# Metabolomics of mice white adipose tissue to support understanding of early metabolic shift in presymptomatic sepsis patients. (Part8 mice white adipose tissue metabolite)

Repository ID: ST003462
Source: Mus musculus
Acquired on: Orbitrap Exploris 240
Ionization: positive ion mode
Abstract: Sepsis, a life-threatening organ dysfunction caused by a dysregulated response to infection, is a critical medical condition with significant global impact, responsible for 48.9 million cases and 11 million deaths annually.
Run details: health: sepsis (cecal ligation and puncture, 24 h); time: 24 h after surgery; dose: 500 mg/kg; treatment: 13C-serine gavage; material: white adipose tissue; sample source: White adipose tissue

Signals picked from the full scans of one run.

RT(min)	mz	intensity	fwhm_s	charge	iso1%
6.32	950.693	1.7e5	3	-	-
6.32	950.091	1.6e5	3	-	-
6.32	144.081	1.3e5	3	-	-
6.32	824.405	1.3e5	5	-	-
6.32	827.755	1.1e5	3	-	-
6.32	540.029	9.9e4	5	3	114
6.32	825.003	9.0e4	3	-	-
6.32	950.892	8.8e4	3	-	-
6.32	888.942	8.6e4	3	-	-
6.33	69.045	5.5e5	103	-	-
6.33	649.687	3.7e5	3	3	112
6.33	217.155	2.7e5	3	-	-
6.33	368.229	2.2e5	3	-	-
6.33	953.294	1.9e5	3	-	-
6.33	187.096	1.4e5	4	-	-
6.33	199.144	1.4e5	3	-	-
6.33	204.123	1.3e5	4	-	-
6.33	888.691	1.3e5	3	-	-
6.33	266.148	9.8e4	3	-	-
6.33	152.020	8.0e4	3	-	-
6.34	183.102	4.7e5	5	1	10
6.34	278.186	3.6e5	3	-	-
6.34	237.123	3.0e5	3	-	-
6.34	794.412	2.3e5	3	-	-
6.34	410.205	1.7e5	3	-	-
6.34	953.094	1.7e5	3	-	-
6.34	794.246	1.5e5	3	3	145
6.34	526.791	1.4e5	3	-	-
6.34	794.746	1.3e5	3	-	-
6.34	952.893	1.2e5	3	-	-
6.34	953.495	1.2e5	3	-	-
6.34	388.233	1.0e5	3	-	-
6.34	223.094	7.5e4	20	-	-
6.36	418.265	2.4e5	4	-	-
6.36	172.133	2.1e5	4	-	-
6.36	239.137	2.0e5	4	-	-
6.36	823.911	7.1e4	3	-	-
6.37	503.325	4.7e5	3	1	24
6.37	252.166	2.9e5	3	2	27
6.37	788.392	1.5e5	3	-	-
6.37	395.727	1.3e5	4	2	58
6.37	156.138	1.2e5	3	-	-
6.37	696.371	1.2e5	3	-	-
6.38	654.785	1.9e5	2	-	-
6.38	225.110	1.2e5	11	-	-
6.38	579.817	1.0e5	3	2	72
6.38	549.807	8.5e4	3	-	-
6.38	287.081	7.9e4	3	-	-
6.39	634.315	4.8e5	3	3	104
6.39	253.164	4.5e5	4	-	-
6.39	188.152	3.9e5	3	-	-
6.39	395.750	3.8e5	3	-	-
6.39	416.213	2.8e5	3	1	19
6.39	416.228	2.2e5	3	1	38
6.39	102.091	1.5e5	10	-	-
6.39	697.039	1.3e5	4	3	81
6.39	672.299	1.1e5	3	2	71
6.39	128.131	1.0e5	2	-	-
6.40	393.745	1.6e5	3	-	-
6.40	283.213	1.0e5	3	-	-
6.40	432.246	8.9e4	3	-	-
6.41	180.102	6.9e5	3	-	-
6.41	120.081	2.5e5	3	-	-
6.41	308.160	1.8e5	3	-	-
6.41	419.775	1.6e5	3	2	57
6.41	550.310	1.1e5	3	-	-
6.41	197.128	8.1e4	10	-	-
6.42	649.341	1.7e5	2	-	-
6.42	278.233	1.2e5	4	-	-
6.42	211.144	9.2e4	7	-	-
6.42	645.826	8.0e4	3	-	-
6.44	402.233	7.9e5	3	1	17
6.44	741.701	4.8e5	3	3	127
6.44	358.222	3.5e5	3	-	-
6.44	805.472	3.2e5	3	2	98
6.44	115.075	2.1e5	11	-	-
6.44	544.789	1.9e5	3	-	-
6.44	860.764	1.4e5	3	3	81
6.44	593.301	1.4e5	3	3	96
6.44	556.527	1.2e5	3	2	65
6.44	715.061	9.2e4	5	-	-
6.44	544.646	8.2e4	3	-	-
6.45	374.239	1.6e5	3	-	-
6.45	736.410	1.4e5	3	-	-
6.45	813.655	1.2e5	3	-	-
6.45	129.055	1.1e5	3	-	-
6.45	813.404	1.1e5	3	-	-
6.45	672.010	9.8e4	3	-	-
6.45	72.044	7.5e4	60	-	-
6.46	256.116	8.7e5	3	-	-
6.46	767.947	4.2e5	3	2	84
6.46	104.071	4.0e5	3	-	-
6.46	202.180	3.9e5	3	-	-
6.46	81.070	2.7e5	3	-	-
6.46	127.075	2.0e5	3	-	-
6.46	295.165	1.9e5	4	-	-
6.46	766.010	1.4e5	3	-	-
6.46	109.065	1.3e5	4	-	-
6.46	462.291	1.3e5	3	-	-
6.46	216.123	1.1e5	5	-	-
